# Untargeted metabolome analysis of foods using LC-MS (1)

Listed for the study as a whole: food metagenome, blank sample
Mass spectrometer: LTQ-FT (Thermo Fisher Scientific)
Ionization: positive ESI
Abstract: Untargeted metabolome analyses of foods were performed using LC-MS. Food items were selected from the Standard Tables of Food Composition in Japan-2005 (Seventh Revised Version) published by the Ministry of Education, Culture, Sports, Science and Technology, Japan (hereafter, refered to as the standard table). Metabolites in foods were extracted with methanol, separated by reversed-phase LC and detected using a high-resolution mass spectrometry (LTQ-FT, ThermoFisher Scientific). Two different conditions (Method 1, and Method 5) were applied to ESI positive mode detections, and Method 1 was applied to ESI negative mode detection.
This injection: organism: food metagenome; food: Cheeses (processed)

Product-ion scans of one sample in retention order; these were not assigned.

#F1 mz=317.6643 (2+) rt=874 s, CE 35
201.1245 250
229.0221 490
294.6078 168
308.9213 277
406.3540 999
485.3820 102

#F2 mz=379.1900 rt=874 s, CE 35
150.9822 155
151.9903 148
169.0504 395
233.2631 44
251.1642 45
334.3456 44
343.1981 76
344.2488 154
361.2835 400
362.2202 999

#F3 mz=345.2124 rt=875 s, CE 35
132.9903 179
185.0750 131
213.0223 999
336.0073 60

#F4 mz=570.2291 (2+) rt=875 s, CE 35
452.4155 42
512.3420 117
512.9905 53
521.4681 999
561.3301 62

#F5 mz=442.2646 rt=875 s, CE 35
213.1687 46
230.1274 999

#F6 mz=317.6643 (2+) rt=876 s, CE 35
201.0713 262
228.9421 512
294.8117 101
308.9083 251
406.2676 999
485.3859 115

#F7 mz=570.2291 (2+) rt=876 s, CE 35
512.4012 93
513.2010 49
521.5493 999
522.3807 125
561.4644 99

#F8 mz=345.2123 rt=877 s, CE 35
132.9720 160
185.0154 139
213.0434 999
335.8568 75

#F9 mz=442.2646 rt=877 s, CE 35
213.1811 48
230.0745 999

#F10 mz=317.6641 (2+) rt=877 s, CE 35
201.0742 289
228.9815 566
270.7903 43
294.7052 134
308.9093 275
389.2789 45
406.3468 999
485.3882 150

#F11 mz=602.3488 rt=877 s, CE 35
226.1513 267
244.0940 706
260.9101 143
325.2144 427
339.1980 110
340.0616 154
342.2636 247
343.1339 226
357.2173 225
358.1438 231
375.1946 340
422.3282 88
425.4916 141
436.3883 262
439.4190 187
443.3230 131
453.1741 548
454.3190 430
456.4557 244
471.3981 821
473.3505 89
474.3920 555
489.2360 338
496.2236 95
497.1391 141
504.1703 99
536.0716 126
554.2903 96
556.1194 160
558.1250 147
561.0242 109
566.0926 131
567.4732 126
584.3958 999
585.4787 986
592.8519 119

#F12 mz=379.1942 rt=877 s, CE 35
151.0794 195
151.9999 72
169.0682 423
233.2641 122
251.1621 47
317.1403 45
329.8266 43
343.2620 83
344.2552 288
361.2195 384
362.2828 999

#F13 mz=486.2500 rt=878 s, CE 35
210.9491 70
241.2581 153
258.1676 626
259.1072 413
276.0490 292
339.2405 93
355.2877 135
371.3141 999
372.1832 45
373.2318 726
450.0395 44
468.3209 216
469.3067 77

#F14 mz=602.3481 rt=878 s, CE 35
216.1280 128
226.1166 200
244.0056 463
324.3123 154
325.3139 216
326.2090 89
339.2799 313
343.2540 205
355.0188 112
357.1053 192
358.0595 143
375.3129 194
408.4197 125
411.4858 220
425.2479 128
426.2187 108
428.2862 142
435.3608 152
436.3571 408
439.2568 130
443.3627 130
453.2766 679
454.3571 542
456.3645 100
471.2016 877
473.5334 103
474.2057 103
489.4485 244
497.2182 155
539.4265 91
556.4333 159
567.4849 230
583.3733 88
584.4091 999
585.4964 932
587.2363 115

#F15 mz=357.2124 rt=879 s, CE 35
129.9892 89
147.0541 240
183.0634 95
211.0404 416
212.1121 78
244.1447 999
245.1532 151
340.2275 90

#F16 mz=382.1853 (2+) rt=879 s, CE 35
201.1140 143
229.0933 155
278.1363 45
339.9677 142
364.5321 82
373.3610 999
406.3334 168
535.3132 426
536.4211 107
596.3549 80
616.3279 145
617.4486 43

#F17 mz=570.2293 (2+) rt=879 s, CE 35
512.5429 121
521.5374 999
522.4493 73
561.5709 113

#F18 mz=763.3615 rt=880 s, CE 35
260.2416 46
278.1595 61
358.1274 94
389.1462 56
390.1404 75
406.4541 46
407.3126 60
467.4661 65
468.3133 130
469.2094 53
485.4732 197
486.4700 137
519.3907 173
520.3928 68
535.4120 155
536.4002 86
578.8192 54
596.3768 157
597.4007 200
598.3902 45
599.3625 225
600.4417 163
614.5098 120
615.5046 161
616.3786 201
617.3058 132
648.3936 273
649.4307 189
666.2885 142
710.2630 110
728.5551 124
745.4271 806
746.3934 999
747.3369 151

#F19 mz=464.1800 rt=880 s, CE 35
225.9496 40
227.0508 56
244.0267 400
297.1050 77
315.1029 588
446.1692 141
447.2441 999

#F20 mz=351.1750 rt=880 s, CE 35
220.0317 999
252.9788 47
314.9547 50
327.8513 51
333.1921 106
334.0812 62
338.7945 48

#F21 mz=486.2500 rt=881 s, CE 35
210.9816 72
226.0048 75
239.8915 69
241.0220 199
245.2036 79
258.0911 821
259.1299 518
276.1305 328
337.1845 70
339.1257 87
355.2099 194
371.2344 999
372.1719 68
373.3412 903
389.2154 70
468.4149 228
469.3185 85

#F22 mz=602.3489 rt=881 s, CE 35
216.1653 100
226.1430 294
243.2731 301
244.1449 585
261.0838 111
297.2336 120
325.3394 207
326.3261 106
339.3422 96
342.3809 98
343.2104 346
357.2652 256
358.1769 125
375.1036 391
408.3315 178
409.2320 140
411.1846 105
425.2296 123
426.3405 305
435.3226 208
436.3587 424
439.1136 181
443.2688 222
453.2164 643
454.2997 625
456.3297 215
471.3015 694
474.3070 278
484.3275 104
489.4498 373
497.2131 126
556.4263 224
566.4969 243
567.4971 290
584.4513 915
585.4701 999

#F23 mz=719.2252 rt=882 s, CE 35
276.1268 104
345.2306 42
346.1396 145
443.1918 86
444.1664 66
474.1932 488
572.2224 97
586.3130 60
603.2495 80
621.2704 999
684.2966 145
701.2596 116
702.2306 90

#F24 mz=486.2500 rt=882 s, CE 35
211.1458 111
226.0850 65
241.1190 171
258.0990 735
259.1460 461
276.1834 376
321.2130 46
339.2872 178
355.1952 119
356.4016 49
366.2734 40
371.2299 703
373.1431 999
468.2296 213
469.2571 126

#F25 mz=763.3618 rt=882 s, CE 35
357.0441 50
357.9021 98
389.3084 53
390.2219 55
407.3508 85
468.3826 176
485.4294 193
486.2541 356
519.4750 59
520.4943 170
535.5367 205
536.5228 86
578.3816 83
579.4378 60
580.0826 43
581.3549 56
596.3991 176
597.2962 140
599.5721 207
600.6473 111
614.4783 187
615.4613 187
616.4777 124
617.4080 125
648.5373 156
649.5143 137
666.2462 181
710.6259 174
728.0633 48
736.8229 108
745.5700 632
746.4709 999
747.5971 121

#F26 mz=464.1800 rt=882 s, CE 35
244.1157 341
297.1645 84
315.1850 496
446.2152 127
447.2677 999

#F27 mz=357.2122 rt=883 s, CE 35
130.0253 97
147.0798 316
183.0544 142
184.1311 42
211.0166 476
212.0975 196
244.1179 999
245.1441 390
340.2923 87
341.2982 42

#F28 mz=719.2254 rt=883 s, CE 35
276.1149 83
328.1234 55
346.2509 155
443.2810 63
474.1660 470
572.3121 80
586.3120 50
603.2894 115
604.3762 46
621.3002 999
684.3989 139
701.1755 125
702.3095 65

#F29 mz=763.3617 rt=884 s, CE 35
339.3001 47
358.1418 65
371.3557 49
388.3624 63
389.2305 53
406.2972 63
407.3043 83
450.3309 43
468.3178 107
469.3792 44
485.3785 262
486.3301 205
519.3539 116
520.4570 169
535.4175 104
536.4001 92
580.3961 49
596.4654 159
597.3365 72
598.3459 81
599.4997 218
614.5574 150
615.7018 146
616.4276 187
617.3811 95
648.3917 303
649.4923 145
666.4734 94
710.3743 57
727.4256 40
728.5497 65
729.5400 47
745.4124 773
746.4481 999
747.4557 75

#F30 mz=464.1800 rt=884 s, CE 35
244.0729 315
297.1276 74
315.1548 601
350.3429 51
446.1096 178
447.3915 999

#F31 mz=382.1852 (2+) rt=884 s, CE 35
201.0474 151
229.0072 163
278.0626 43
326.3400 47
339.9692 146
364.9635 72
373.2929 999
389.2281 42
406.2744 153
535.3731 483
536.3307 84
596.3632 92
616.3265 152
617.3661 42

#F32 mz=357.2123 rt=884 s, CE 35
129.9541 85
147.0401 261
183.0466 109
211.0012 448
212.0531 95
244.1382 999
245.1969 226
340.2108 79

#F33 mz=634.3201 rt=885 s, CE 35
260.1143 45
260.9911 62
278.1422 183
339.2949 56
352.3820 44
357.1348 197
389.3994 57
406.2667 239
467.3541 255
468.4094 107
485.3860 999
503.2355 49
519.4316 505
529.1829 50
544.2859 52
598.2278 44
616.4617 177
617.5458 89

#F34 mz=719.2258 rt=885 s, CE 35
276.1049 73
328.3104 59
345.3902 41
346.2328 194
443.2128 52
444.1575 67
474.2596 539
572.2501 118
603.3085 198
621.2997 999
684.4181 177
701.2751 126
702.1353 61

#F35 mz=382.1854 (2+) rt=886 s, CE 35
201.1522 112
229.0070 130
278.1730 41
340.0017 140
364.5023 95
373.3615 999
389.3331 42
406.2676 150
535.3146 407
536.2700 60
596.3221 80
616.3682 145
617.3898 49

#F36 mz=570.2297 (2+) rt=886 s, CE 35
512.5427 151
521.5373 999
522.4354 154
561.4999 142

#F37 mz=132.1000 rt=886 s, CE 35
86.0097 999

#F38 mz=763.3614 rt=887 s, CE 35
245.1123 47
339.2343 64
357.9385 53
406.6677 61
468.2068 70
485.3868 285
488.4020 41
519.3602 313
535.4421 240
571.4951 41
578.1312 83
588.5632 40
596.4134 274
598.3020 57
599.4062 372
614.4868 150
616.5085 161
643.3450 42
648.3805 344
665.4097 116
728.3826 53
745.4596 999
746.5141 183

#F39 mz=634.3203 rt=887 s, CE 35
260.1387 104
261.0909 94
278.1686 142
357.2442 125
406.4182 315
428.0637 55
467.3019 345
468.3423 101
484.7414 50
485.4104 999
519.3753 420
529.3042 63
599.3458 119
616.2944 176
617.3500 257

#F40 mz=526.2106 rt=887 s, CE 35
267.0085 65
282.2762 974
347.0910 62
352.0800 44
365.3799 41
380.2621 197
394.3470 55
398.1542 71
411.2524 999
467.2908 108
508.3340 58
509.2897 509
